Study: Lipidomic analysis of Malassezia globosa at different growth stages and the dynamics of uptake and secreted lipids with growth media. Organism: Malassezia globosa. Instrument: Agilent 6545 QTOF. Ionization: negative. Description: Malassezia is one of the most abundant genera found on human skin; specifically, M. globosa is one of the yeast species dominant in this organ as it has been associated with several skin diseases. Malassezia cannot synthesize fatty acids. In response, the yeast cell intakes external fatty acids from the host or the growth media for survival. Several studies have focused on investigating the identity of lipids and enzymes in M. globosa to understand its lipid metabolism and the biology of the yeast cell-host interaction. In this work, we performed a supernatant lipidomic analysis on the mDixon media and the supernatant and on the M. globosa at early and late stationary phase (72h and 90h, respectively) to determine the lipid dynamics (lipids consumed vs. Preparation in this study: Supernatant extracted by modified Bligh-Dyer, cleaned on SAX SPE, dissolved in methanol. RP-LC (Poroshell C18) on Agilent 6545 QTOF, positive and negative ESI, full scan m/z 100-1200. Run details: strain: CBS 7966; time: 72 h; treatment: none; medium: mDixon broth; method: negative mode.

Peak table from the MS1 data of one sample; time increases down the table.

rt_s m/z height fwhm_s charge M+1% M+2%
552 915.600 9.5e2 6 1 74 -
553 219.049 9.3e2 14 - - -
554 275.021 9.3e2 3 - - -
554 177.001 1.2e3 3 - - -
555 247.061 1.0e3 3 - - -
556 156.014 1.3e3 2 - - -
556 189.022 9.6e2 4 - - -
556 782.174 2.0e3 4 - - -
556 713.185 1.2e3 4 - - -
556 714.184 9.4e2 5 - - -
556 811.185 1.7e3 5 1 72 66
556 218.031 1.5e3 3 - - -
556 810.186 1.1e3 7 - - -
557 107.025 1.1e3 4 - - -
557 827.178 1.0e3 4 1 65 53
558 233.030 1.0e3 13 - - -
559 148.008 1.1e3 6 - - -
559 176.019 1.0e3 6 - - -
559 221.026 8.8e2 6 - - -
560 128.998 1.4e3 2 - - -
560 177.003 8.7e2 5 - - -
560 217.035 8.9e2 4 - - -
561 174.829 1.3e3 4 - - -
562 489.317 9.7e2 6 - - -
565 104.001 1.1e3 4 - - -
565 136.862 1.9e3 2 - - -
565 247.024 1.8e3 8 - - -
565 160.010 8.9e2 4 - - -
566 206.014 1.0e3 2 - - -
566 429.285 1.3e3 5 1 46 -
566 159.032 1.0e3 12 - - -
566 234.026 1.4e3 14 - - -
566 161.005 1.2e3 1 - - -
566 116.929 9.0e2 13 - - -
567 185.010 9.8e2 5 - - -
567 233.029 8.9e2 5 - - -
567 219.011 8.8e2 7 - - -
568 119.025 9.9e2 12 - - -
568 245.030 9.9e2 12 - - -
568 177.002 9.0e2 10 - - -
569 177.017 1.3e3 4 - - -
569 163.003 8.8e2 4 - - -
570 176.020 8.8e2 11 - - -
570 262.038 8.7e2 10 - - -
570 220.027 9.9e2 6 - - -
570 105.018 1.8e3 4 - - -
570 220.030 9.5e2 2 - - -
571 247.025 1.4e3 7 - - -
571 230.015 1.0e3 7 - - -
571 293.180 9.6e2 27 - - -
571 175.021 1.8e3 28 - - -
572 281.250 1.2e3 3 - - -
573 116.026 1.3e3 3 - - -
574 190.019 1.5e3 3 - - -
574 983.993 1.1e3 10 - - -
575 109.041 1.2e3 2 - - -
576 221.024 1.4e3 6 - - -
576 102.006 1.1e3 3 - - -
576 173.027 9.2e2 1 - - -
577 235.023 1.1e3 7 - - -
577 247.062 9.1e2 13 - - -
579 115.920 1.8e3 3 - - -
579 313.079 9.2e2 3 - - -
579 874.185 9.1e2 4 - - -
580 899.200 1.5e3 4 1 54 53
580 870.190 1.0e3 4 - - -
580 223.029 1.3e3 5 - - -
581 247.025 1.4e3 12 - - -
581 148.008 1.2e3 2 - - -
582 109.041 9.8e2 9 - - -
583 112.007 1.2e3 2 - - -
584 191.016 1.7e3 4 - - -
584 116.026 9.5e2 10 - - -
585 245.030 1.1e3 5 - - -
585 517.319 9.4e2 9 - - -
586 207.011 1.3e3 2 - - -
587 103.002 2.0e3 6 - - -
588 451.294 1.5e3 15 - - -
589 193.011 9.3e2 4 - - -
589 128.001 1.3e3 4 - - -
590 159.024 1.1e3 3 - - -
590 119.026 9.8e2 2 - - -
590 246.026 2.0e3 9 - - -
592 275.017 9.1e2 3 - - -
592 168.836 1.2e3 5 - - -
592 160.008 8.9e2 25 - - -
593 245.028 9.5e2 2 - - -
593 143.902 1.8e3 6 - - -
594 247.026 1.4e3 6 - - -
594 161.005 9.1e2 18 - - -
594 159.022 9.9e2 8 - - -
595 278.033 9.7e2 2 - - -
595 230.014 1.1e3 5 - - -
596 231.013 1.3e3 6 - - -
596 104.001 9.5e2 2 - - -
597 125.900 1.5e3 6 - - -
597 109.041 1.2e3 3 - - -
597 277.017 9.6e2 10 - - -
598 158.024 9.0e2 3 - - -
599 218.032 1.7e3 19 - - -
600 219.011 1.2e3 8 - - -
601 161.006 8.9e2 7 - - -
602 129.002 1.0e3 2 - - -
602 132.013 1.6e3 6 - - -
602 274.022 8.9e2 4 - - -
604 339.327 9.8e2 3 - - -
604 233.030 9.0e2 7 - - -
604 189.022 8.8e2 8 - - -
605 143.901 1.5e3 2 - - -
606 218.030 1.4e3 5 - - -
606 128.999 1.3e3 26 - - -
606 104.001 9.1e2 11 - - -
606 131.036 8.7e2 6 - - -
606 206.014 1.2e3 5 - - -
607 104.997 1.7e3 4 - - -
607 284.269 1.6e3 2 - - -
607 247.061 9.8e2 3 - - -
607 646.515 1.4e3 4 - - -
608 558.330 9.3e2 4 - - -
608 218.014 9.8e2 12 - - -
609 233.029 9.4e2 14 - - -
611 134.895 9.8e2 19 - - -
611 113.003 1.6e3 3 - - -
612 112.007 1.5e3 3 - - -
612 275.017 9.7e2 2 - - -
612 219.011 9.1e2 7 - - -
612 221.024 9.0e2 10 - - -
613 146.012 1.7e3 13 - - -
613 159.032 9.7e2 31 - - -
613 231.011 1.3e3 7 - - -
614 230.015 1.0e3 4 - - -
615 489.315 1.1e3 12 - - -
617 139.007 9.9e2 7 - - -
618 459.317 1.0e3 2 - - -
618 246.026 1.9e3 2 - - -
620 220.028 1.4e3 5 - - -
620 105.017 1.4e3 8 - - -
621 234.026 1.3e3 5 - - -
622 218.930 1.0e3 3 - - -
622 221.025 9.3e2 3 - - -
622 177.002 1.1e3 4 - - -
623 119.025 1.2e3 3 - - -
623 221.009 1.0e3 4 - - -
623 245.030 1.2e3 3 - - -
624 159.022 1.1e3 8 - - -
624 220.013 9.1e2 13 - - -
624 160.009 1.1e3 5 - - -
624 701.586 9.7e2 8 - - -
624 175.874 9.6e2 7 - - -
624 219.011 8.9e2 8 - - -
626 202.998 9.9e2 4 - - -
626 230.014 9.8e2 6 - - -
627 311.169 2.0e3 7 - - -
627 231.013 1.4e3 7 - - -
628 182.988 1.3e3 3 - - -
629 149.004 1.5e3 10 - - -
629 969.006 1.0e3 7 - - -
629 217.035 9.5e2 12 - - -
629 335.013 9.7e2 5 - - -
630 263.035 9.7e2 8 - - -
630 102.006 9.1e2 9 - - -
630 255.234 1.5e3 6 - - -
630 128.999 9.8e2 4 - - -
631 489.310 1.2e3 2 - - -
631 513.329 9.2e2 12 - - -
631 889.198 8.8e2 4 - - -
632 787.204 1.5e3 4 1 77 -
632 884.205 1.0e3 6 - - -
633 901.198 9.6e2 5 1 84 -
633 200.024 9.0e2 3 - - -
633 109.041 1.1e3 10 - - -
633 337.207 8.8e2 11 - - -
633 132.923 1.4e3 3 - - -
633 159.021 1.0e3 3 - - -
634 193.011 9.0e2 8 - - -
634 201.055 1.0e3 4 - - -
635 172.830 1.8e3 6 - - -
635 218.032 1.2e3 6 - - -
635 104.021 9.2e2 15 - - -
635 134.894 9.2e2 7 - - -
636 182.989 1.6e3 2 - - -
636 811.202 1.3e3 11 1 74 -
636 335.014 9.6e2 4 - - -
637 207.010 1.2e3 9 - - -
638 219.049 9.9e2 3 - - -
639 160.009 1.2e3 10 - - -
640 471.382 1.4e3 2 - - -
642 173.011 1.1e3 3 - - -
642 174.024 1.5e3 2 - - -
642 128.002 1.5e3 4 - - -
643 129.021 2.0e3 3 - - -
643 262.039 8.8e2 7 - - -
644 460.314 9.2e2 2 - - -
644 119.025 9.0e2 7 - - -
644 231.012 1.3e3 4 - - -
645 221.024 1.1e3 9 - - -
645 139.007 1.6e3 5 - - -
645 161.005 1.2e3 4 - - -
645 192.016 9.6e2 10 - - -
648 827.142 9.3e2 4 - - -
